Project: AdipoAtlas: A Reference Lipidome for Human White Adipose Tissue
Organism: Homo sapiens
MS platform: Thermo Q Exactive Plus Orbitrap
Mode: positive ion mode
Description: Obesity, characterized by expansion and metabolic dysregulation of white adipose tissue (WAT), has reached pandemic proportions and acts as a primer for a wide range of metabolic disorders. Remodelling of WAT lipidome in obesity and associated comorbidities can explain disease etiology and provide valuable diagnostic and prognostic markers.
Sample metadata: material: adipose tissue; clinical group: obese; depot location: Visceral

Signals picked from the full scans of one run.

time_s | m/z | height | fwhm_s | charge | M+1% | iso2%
1388 | 215.089 | 2.4e6 | 11 | - | - | -
1388 | 144.982 | 6.9e6 | 5 | - | - | -
1389 | 100.076 | 4.0e6 | 4 | - | - | -
1389 | 100.088 | 5.6e6 | 9 | - | - | -
1390 | 103.090 | 3.7e6 | 5 | - | - | -
1390 | 216.085 | 1.3e7 | 3 | - | - | -
1391 | 215.089 | 2.1e6 | 4 | - | - | -
1391 | 159.011 | 2.0e6 | 3 | 1 | 9 | -
1393 | 102.128 | 9.8e7 | 2 | 1 | 8 | -
1393 | 141.000 | 6.5e6 | 3 | - | - | -
1393 | 909.730 | 2.5e6 | 45 | 1 | 70 | -
1394 | 102.978 | 8.5e6 | 15 | - | - | -
1394 | 102.977 | 3.4e6 | 14 | - | - | -
1394 | 893.756 | 6.6e6 | 46 | 1 | 69 | 23
1394 | 103.090 | 5.5e6 | 11 | - | - | -
1394 | 826.776 | 2.0e6 | 14 | - | - | -
1395 | 158.027 | 2.3e7 | 6 | - | - | -
1395 | 144.982 | 6.8e6 | 6 | - | - | -
1395 | 947.746 | 4.5e6 | 25 | 1 | 65 | 27
1395 | 933.778 | 2.8e6 | 21 | - | - | -
1395 | 102.128 | 9.8e7 | 4 | - | - | -
1395 | 216.085 | 1.4e7 | 8 | - | - | -
1395 | 215.089 | 2.6e6 | 3 | - | - | -
1396 | 931.772 | 1.2e7 | 24 | - | - | -
1396 | 100.076 | 4.0e6 | 5 | - | - | -
1397 | 914.816 | 2.9e7 | 17 | 1 | 62 | 22
1397 | 932.775 | 7.7e6 | 24 | - | - | -
1398 | 924.801 | 6.0e6 | 13 | - | - | -
1398 | 215.089 | 2.3e6 | 3 | - | - | -
1399 | 105.869 | 3.2e6 | 6 | - | - | -
1399 | 976.832 | 2.1e6 | 19 | - | - | -
1399 | 159.030 | 2.1e6 | 7 | - | - | -
1399 | 925.804 | 4.5e6 | 12 | - | - | -
1399 | 105.980 | 2.3e6 | 7 | - | - | -
1399 | 100.088 | 2.2e6 | 7 | - | - | -
1399 | 919.772 | 2.1e6 | 23 | - | - | -
1400 | 952.832 | 7.3e7 | 12 | 1 | 69 | 24
1400 | 950.816 | 1.1e7 | 16 | 1 | 68 | -
1400 | 103.131 | 7.8e6 | 2 | 1 | 5 | -
1400 | 957.788 | 5.5e6 | 17 | 1 | 71 | -
